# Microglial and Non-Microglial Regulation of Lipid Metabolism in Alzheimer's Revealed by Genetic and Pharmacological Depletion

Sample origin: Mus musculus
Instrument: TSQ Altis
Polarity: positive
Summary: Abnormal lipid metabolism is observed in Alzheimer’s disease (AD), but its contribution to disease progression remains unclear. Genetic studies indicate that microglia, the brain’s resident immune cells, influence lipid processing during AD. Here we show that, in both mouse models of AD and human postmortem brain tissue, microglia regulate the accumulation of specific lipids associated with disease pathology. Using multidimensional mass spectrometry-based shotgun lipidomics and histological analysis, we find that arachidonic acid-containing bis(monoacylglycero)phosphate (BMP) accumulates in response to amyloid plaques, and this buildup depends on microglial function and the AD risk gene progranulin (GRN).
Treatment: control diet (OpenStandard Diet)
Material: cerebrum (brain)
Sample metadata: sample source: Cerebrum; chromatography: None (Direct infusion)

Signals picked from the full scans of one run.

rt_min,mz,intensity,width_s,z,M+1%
5.91,975.3,2.0e5,21,-,-
5.91,607.3,2.0e5,57,-,-
5.92,934.4,2.6e5,6,-,-
5.92,634.0,2.4e5,16,-,-
5.92,656.6,2.1e5,11,-,-
5.92,618.0,1.9e5,22,-,-
5.93,943.3,2.4e5,14,-,-
5.93,617.2,2.3e5,22,-,-
5.93,643.8,1.8e5,6,-,-
5.95,686.4,2.5e5,43,-,-
5.95,926.1,2.5e5,7,-,-
5.95,999.4,2.2e5,19,-,-
5.95,626.6,1.6e5,14,-,-
5.96,939.9,2.1e5,6,-,-
5.96,639.9,1.7e5,8,-,-
5.97,646.8,2.1e5,4,-,-
5.97,979.7,2.1e5,10,-,-
5.97,644.2,1.8e5,6,-,-
5.99,903.2,2.7e5,14,-,-
6.00,690.7,2.6e5,10,-,-
6.00,946.1,2.6e5,19,-,-
6.00,967.4,2.5e5,19,-,-
6.00,888.0,2.4e5,8,-,-
6.00,992.9,2.4e5,8,-,-
6.01,716.2,2.7e5,8,-,-
6.01,608.2,1.6e5,39,-,-
6.01,640.3,1.4e5,6,-,-
6.01,606.0,1.3e5,10,-,-
6.03,651.2,2.5e5,13,-,-
6.03,960.9,2.4e5,22,-,-
6.03,627.1,1.5e5,22,-,-
6.04,972.3,2.6e5,9,-,-
6.04,667.0,2.6e5,8,-,-
6.04,921.5,2.6e5,11,-,-
6.04,687.0,2.5e5,11,-,-
6.04,616.1,2.2e5,37,-,-
6.04,616.9,1.8e5,5,-,-
6.05,938.6,2.8e5,38,-,-
6.05,600.8,2.7e5,6,-,-
6.05,661.8,2.3e5,17,-,-
6.05,625.9,1.8e5,17,-,-
6.07,659.5,2.7e5,44,-,-
6.07,953.3,2.1e5,4,-,-
6.07,606.5,2.0e5,69,-,-
6.07,611.0,1.8e5,14,-,-
6.08,933.9,2.7e5,24,-,-
6.08,949.3,2.5e5,7,-,-
6.08,643.4,2.5e5,23,-,-
6.08,625.0,2.3e5,11,-,-
6.08,660.4,2.3e5,39,-,-
6.08,990.2,2.0e5,14,-,-
6.09,929.3,2.7e5,11,-,-
6.09,620.5,1.7e5,16,-,-
6.11,978.0,2.6e5,7,-,-
6.11,980.1,2.2e5,5,-,-
6.11,985.0,2.2e5,7,-,-
6.11,610.0,1.8e5,10,-,-
6.11,665.0,1.8e5,24,-,-
6.12,935.2,2.6e5,20,-,-
6.12,663.6,2.4e5,18,-,-
6.12,662.4,2.2e5,26,-,-
6.13,917.4,2.4e5,11,-,-
6.13,952.8,2.4e5,6,-,-
6.13,640.4,2.1e5,27,-,-
6.13,643.8,1.5e5,5,-,-
6.15,964.3,2.3e5,15,-,-
6.15,611.5,2.1e5,24,-,-
6.16,618.9,2.7e5,10,-,-
6.16,984.5,2.7e5,373,-,-
6.16,609.0,2.1e5,37,-,-
6.16,627.8,2.0e5,9,-,-
6.16,614.1,1.9e5,26,-,-
6.16,644.9,1.8e5,10,-,-
6.16,662.7,1.6e5,7,-,-
6.17,989.2,2.7e5,26,-,-
6.17,624.6,2.7e5,6,-,-
6.17,636.1,1.7e5,7,-,-
6.19,981.6,2.7e5,23,-,-
6.19,991.8,2.6e5,26,-,-
6.20,982.2,2.6e5,20,-,-
6.20,622.4,2.5e5,202,-,-
6.20,656.6,2.1e5,24,-,-
6.20,666.5,1.9e5,33,-,-
6.21,979.3,2.7e5,26,-,-
6.21,718.3,2.5e5,16,-,-
6.21,620.8,2.2e5,11,-,-
6.23,918.3,2.7e5,14,-,-
6.23,857.0,2.7e5,6,-,-
6.23,923.3,2.6e5,29,-,-
6.23,991.1,2.6e5,99,-,-
6.23,970.4,2.5e5,14,-,-
6.24,990.5,2.7e5,36,-,-
6.24,997.8,2.6e5,28,-,-
6.24,689.8,2.4e5,10,-,-
6.24,600.9,2.4e5,8,-,-
6.24,663.1,2.4e5,30,1,68
6.25,997.4,2.6e5,36,-,-
6.25,980.1,2.4e5,7,-,-
6.25,668.1,2.1e5,10,-,-
6.25,664.6,2.0e5,20,-,-
6.27,933.7,2.6e5,30,-,-
6.27,944.2,2.5e5,14,-,-
6.27,965.1,2.3e5,11,-,-
6.28,988.2,2.6e5,11,-,-
6.28,910.0,2.4e5,10,-,-
6.28,909.1,2.3e5,23,-,-
6.28,650.9,2.2e5,22,-,-
6.28,664.3,1.8e5,38,-,-
6.29,953.5,2.7e5,200,-,-
6.29,951.1,2.6e5,7,-,-
6.29,979.7,2.5e5,41,-,-
6.29,714.0,2.3e5,6,-,-
6.29,609.0,2.2e5,4,-,-
6.29,881.2,2.1e5,6,-,-
6.29,659.0,2.0e5,25,-,-
6.29,614.4,1.9e5,16,-,-
6.31,928.8,2.7e5,9,-,-
6.31,948.2,2.7e5,11,-,-
6.31,973.3,2.5e5,22,-,-
6.31,638.5,2.3e5,32,-,-
6.31,965.9,2.2e5,16,-,-
6.31,635.6,2.1e5,30,-,-
6.32,916.4,2.7e5,7,-,-
6.32,717.9,2.5e5,7,-,-
6.32,975.7,2.4e5,49,-,-
6.32,932.1,2.4e5,12,-,-
6.32,657.6,2.3e5,27,-,-
6.32,640.9,2.1e5,21,-,-
6.33,629.2,2.7e5,4,-,-
6.33,983.7,2.6e5,29,-,-
6.33,980.5,2.6e5,21,-,-
6.33,955.1,2.6e5,33,-,-
6.33,971.7,2.5e5,15,-,-
6.33,995.8,2.4e5,10,-,-
6.33,876.2,2.3e5,8,-,-
6.33,967.5,2.2e5,7,-,-
6.33,660.0,2.1e5,11,-,-
6.33,634.0,2.1e5,6,-,-
6.33,635.2,2.1e5,26,-,-
6.36,891.8,2.6e5,17,-,-
6.36,996.4,2.6e5,6,-,-
6.36,951.5,2.5e5,47,-,-
6.36,919.9,2.4e5,30,-,-
6.36,961.2,2.4e5,21,-,-
6.36,904.1,2.3e5,8,-,-
6.36,626.3,2.2e5,24,-,-
6.37,613.2,2.5e5,13,-,-
6.37,646.7,2.1e5,6,-,-
6.37,616.6,2.1e5,22,-,-
6.37,649.3,2.0e5,19,-,-
6.39,644.7,1.7e5,3,-,-
6.39,643.0,1.5e5,15,-,-
6.40,628.4,2.1e5,193,-,-
6.40,642.0,2.0e5,25,-,-
6.40,637.1,1.7e5,5,-,-
6.41,990.4,2.7e5,164,1,89
6.41,984.0,2.6e5,17,-,-
6.41,977.8,2.4e5,10,-,-
6.41,867.9,2.1e5,9,-,-
6.43,946.8,2.7e5,10,-,-
6.43,873.8,2.5e5,10,-,-
6.43,686.6,2.3e5,18,-,-
6.43,960.8,2.3e5,10,-,-
6.43,937.1,2.2e5,21,-,-
6.43,677.8,2.0e5,21,-,-
6.43,612.7,1.9e5,38,-,-
6.44,958.8,2.7e5,47,-,-
6.44,923.8,2.4e5,29,-,-
6.44,975.2,2.1e5,5,-,-
6.44,657.0,2.1e5,18,-,-
6.44,703.0,2.1e5,6,-,-
6.44,642.7,1.7e5,3,-,-
6.45,633.5,2.7e5,34,-,-
6.45,928.4,2.5e5,9,-,-
6.45,967.7,2.4e5,47,-,-
6.45,657.8,2.1e5,18,-,-
6.47,729.0,2.8e5,28,-,-
6.47,998.9,2.7e5,11,-,-
6.47,924.6,2.7e5,184,-,-
6.47,637.5,2.7e5,18,-,-
6.47,953.1,2.1e5,11,-,-
6.48,619.4,2.6e5,23,-,-
6.48,956.3,2.5e5,38,-,-
6.48,602.1,2.3e5,10,-,-
6.48,641.4,2.2e5,30,-,-
6.48,648.9,1.7e5,6,-,-
6.49,929.7,2.7e5,26,-,-
6.49,888.2,2.5e5,9,-,-
6.49,685.3,2.5e5,24,-,-
6.51,932.8,2.7e5,9,-,-
6.52,931.0,2.6e5,20,-,-
6.52,979.2,2.5e5,12,-,-
6.52,954.3,2.5e5,8,-,-
6.52,903.0,2.4e5,7,-,-
6.52,984.9,2.2e5,18,-,-
6.52,994.6,2.2e5,18,-,-
6.52,986.3,2.2e5,26,-,-
6.52,644.6,1.7e5,153,-,-
6.53,966.0,2.3e5,10,-,-
6.53,922.0,2.2e5,11,-,-
6.53,671.2,1.5e5,11,-,-
6.55,917.3,2.6e5,14,-,-
6.55,926.8,2.6e5,7,-,-
6.55,642.5,2.2e5,29,-,-
6.56,890.8,2.7e5,5,-,-
6.56,925.3,2.7e5,40,-,-
6.56,974.9,2.7e5,10,-,-
6.56,992.6,2.6e5,18,-,-
6.56,887.1,2.5e5,8,-,-
6.56,989.3,2.4e5,26,-,-
6.56,662.9,2.1e5,22,-,-
6.56,606.1,2.0e5,13,-,-
6.56,614.8,1.9e5,18,-,-
6.57,889.9,2.6e5,23,-,-
6.57,988.9,2.4e5,30,-,-
6.57,616.8,2.2e5,9,-,-
6.59,983.1,2.7e5,192,-,-
6.59,671.5,2.5e5,208,-,-
6.60,629.8,2.5e5,10,-,-
6.60,964.1,2.2e5,24,-,-
6.60,955.2,2.1e5,9,-,-
6.60,610.3,1.8e5,15,-,-
6.61,876.0,2.6e5,13,-,-
6.61,987.1,2.1e5,11,-,-
6.61,639.7,1.9e5,6,-,-
6.61,639.0,1.9e5,7,-,-
6.63,956.3,2.8e5,23,-,-
6.63,996.2,2.8e5,10,-,-
6.63,944.2,2.6e5,24,-,-
6.63,961.8,2.1e5,9,-,-
6.64,994.7,2.7e5,23,-,-
6.64,949.9,2.7e5,26,-,-
6.64,959.3,2.6e5,27,-,-
6.64,882.0,2.6e5,11,-,-
6.64,601.8,2.2e5,6,-,-
6.64,990.3,2.0e5,7,-,-
6.64,975.1,2.0e5,23,-,-
6.64,643.9,1.6e5,6,-,-
6.64,620.0,1.6e5,17,-,-
6.65,965.5,2.7e5,22,-,-
6.65,646.8,2.6e5,6,-,-
6.65,656.7,2.4e5,6,-,-
6.65,980.1,2.2e5,14,-,-
6.67,639.3,2.7e5,10,-,-
6.67,996.6,2.6e5,14,-,-
6.67,635.2,2.5e5,21,-,-
6.67,663.8,2.4e5,19,-,-
6.67,945.2,2.3e5,30,-,-
6.67,940.0,2.2e5,10,-,-
6.67,666.5,1.9e5,20,-,-
6.67,665.7,1.7e5,7,-,-
6.68,935.6,2.6e5,196,-,-
6.68,962.8,2.4e5,19,-,-
6.69,903.9,2.7e5,10,-,-
6.69,967.3,2.4e5,9,-,-
6.69,911.4,2.4e5,16,-,-
6.69,978.1,2.4e5,30,-,-
6.69,609.0,2.3e5,22,-,-
6.69,649.5,2.2e5,374,-,-
6.69,636.9,2.0e5,18,-,-
6.69,671.3,1.7e5,10,-,-
6.71,980.5,2.5e5,4,-,-
6.71,616.5,2.3e5,155,-,-
6.72,927.9,2.6e5,10,-,-
6.72,955.6,2.5e5,14,-,-
6.72,985.8,2.5e5,34,-,-
6.72,953.9,2.4e5,144,-,-
6.72,668.8,2.4e5,11,-,-
6.72,988.3,2.4e5,18,-,-
6.72,961.0,2.2e5,6,-,-
6.73,605.0,1.7e5,10,-,-
6.75,987.5,2.7e5,15,1,98
6.75,924.9,2.6e5,6,-,-
6.75,958.9,2.5e5,9,-,-
6.75,609.8,2.1e5,139,-,-
6.75,878.0,2.1e5,9,-,-
6.75,640.0,1.7e5,5,-,-
6.76,974.5,2.8e5,22,-,-
6.76,613.6,2.7e5,199,-,-
6.76,969.4,2.6e5,67,-,-
6.76,934.3,2.6e5,149,-,-
6.76,678.1,2.5e5,146,-,-
6.76,918.0,2.4e5,16,-,-
6.76,936.3,2.4e5,5,1,83
6.76,665.3,2.0e5,12,-,-
6.76,957.9,2.0e5,7,-,-
6.76,657.2,1.9e5,6,-,-
6.76,661.8,1.6e5,6,-,-
6.77,888.0,2.3e5,11,-,-
6.77,997.3,2.3e5,14,-,-
6.77,713.8,2.2e5,9,-,-
6.77,702.9,2.1e5,13,-,-
6.77,977.1,2.0e5,10,-,-
6.79,962.5,2.7e5,174,-,-
6.79,893.3,2.1e5,13,-,-
6.80,981.7,2.5e5,6,-,-
6.80,993.8,2.4e5,144,-,-
6.81,995.3,2.5e5,6,-,-
6.81,882.1,2.5e5,7,-,-
6.81,612.8,1.9e5,13,-,-
6.81,939.1,1.8e5,10,-,-
6.81,941.1,1.7e5,8,-,-
6.83,894.2,2.0e5,5,-,-
6.84,957.4,2.7e5,8,-,-
6.84,927.4,2.5e5,162,-,-
6.84,964.7,2.5e5,144,-,-
6.85,911.0,2.7e5,6,-,-
6.85,929.3,2.4e5,138,-,-
6.85,955.3,2.3e5,6,-,-
6.85,608.6,1.7e5,22,-,-
6.85,636.4,1.6e5,6,-,-
6.87,970.4,2.8e5,23,1,82
6.87,664.5,2.1e5,19,-,-
6.87,641.1,1.9e5,15,-,-
6.88,980.6,2.6e5,162,-,-
6.88,663.1,2.5e5,10,-,-
6.88,639.6,2.4e5,11,-,-
6.88,961.0,2.3e5,132,-,-
6.88,610.7,1.7e5,14,-,-
6.88,626.2,1.5e5,6,-,-
6.89,992.2,2.7e5,20,-,-
6.89,945.7,2.6e5,131,-,-
6.89,957.9,2.5e5,8,-,-
6.89,644.1,1.5e5,14,-,-
6.91,933.7,2.7e5,159,-,-
6.91,963.5,2.5e5,55,-,-
6.91,891.2,2.0e5,8,-,-
6.91,626.4,1.9e5,141,-,-
6.92,687.9,2.6e5,9,-,-
6.92,997.0,2.3e5,10,-,-
6.92,924.8,2.2e5,6,-,-
6.92,666.2,2.0e5,162,-,-
6.92,607.2,1.7e5,20,-,-
6.93,985.6,2.7e5,318,1,99
6.93,943.6,2.6e5,170,-,-
6.93,940.5,2.6e5,152,-,-
6.93,949.4,2.5e5,133,-,-
6.93,677.0,2.5e5,10,-,-
6.93,719.9,2.4e5,132,-,-
6.93,635.9,1.3e5,6,-,-
6.93,628.8,1.3e5,5,-,-
6.95,976.5,2.7e5,158,-,-
6.95,602.5,2.6e5,148,-,-
6.95,919.0,2.5e5,10,1,93
6.95,898.9,2.3e5,10,-,-
6.95,956.1,1.9e5,10,-,-
6.95,618.2,1.8e5,14,-,-
6.96,996.2,2.3e5,154,-,-
6.96,635.4,2.3e5,147,-,-
6.96,636.9,2.1e5,125,-,-
6.97,705.8,2.6e5,140,-,-
6.97,949.9,2.4e5,136,-,-
6.97,662.6,2.3e5,137,-,-
6.97,998.1,2.3e5,147,-,-
6.97,672.1,2.1e5,18,-,-
6.97,665.5,1.9e5,141,-,-
6.97,612.3,1.8e5,14,-,-
6.99,920.7,2.8e5,139,-,-
6.99,932.3,2.4e5,14,-,-
6.99,656.9,2.3e5,7,-,-
6.99,995.7,1.8e5,130,-,-
6.99,619.1,1.5e5,127,-,-
7.00,937.2,2.5e5,132,-,-
7.00,928.1,2.4e5,142,-,-
7.00,873.3,2.1e5,132,-,-
7.00,977.9,1.5e5,129,-,-
9.02,917.6,2.7e5,151,-,-
9.02,970.1,2.6e5,137,-,-
9.02,998.9,2.4e5,133,-,-
9.02,606.5,1.9e5,149,-,-
9.04,974.7,2.8e5,151,-,-
9.04,688.2,2.7e5,130,-,-
9.04,614.5,2.3e5,149,-,-
9.04,399.2,2.1e5,60,-,-
9.04,650.2,1.9e5,134,-,-
9.04,604.9,1.7e5,130,-,-
9.07,966.7,2.7e5,147,-,-
9.07,703.5,2.6e5,174,-,-
9.07,972.3,2.5e5,140,-,-
9.07,989.2,2.4e5,132,-,-
9.07,609.4,2.3e5,157,-,-
9.07,634.6,2.1e5,160,-,-
9.07,597.3,2.0e5,13,-,-
9.07,457.2,1.9e5,12,-,-
9.07,664.7,1.8e5,132,-,-
9.07,410.2,1.8e5,27,-,-
9.09,923.5,2.7e5,184,-,-
9.09,958.9,2.6e5,135,-,-
9.09,618.6,2.4e5,186,-,-
9.09,908.9,2.3e5,141,-,-
9.09,400.2,1.9e5,8,-,-
9.11,545.2,2.6e5,12,-,-
9.11,435.2,2.3e5,60,-,-
9.11,925.1,2.3e5,135,-,-
9.11,429.1,2.2e5,60,-,-
9.11,483.1,2.2e5,43,-,-
9.11,658.5,2.0e5,154,-,-
9.11,392.2,1.9e5,22,-,-
9.11,581.3,1.8e5,13,-,-
9.13,992.7,2.6e5,18,-,-
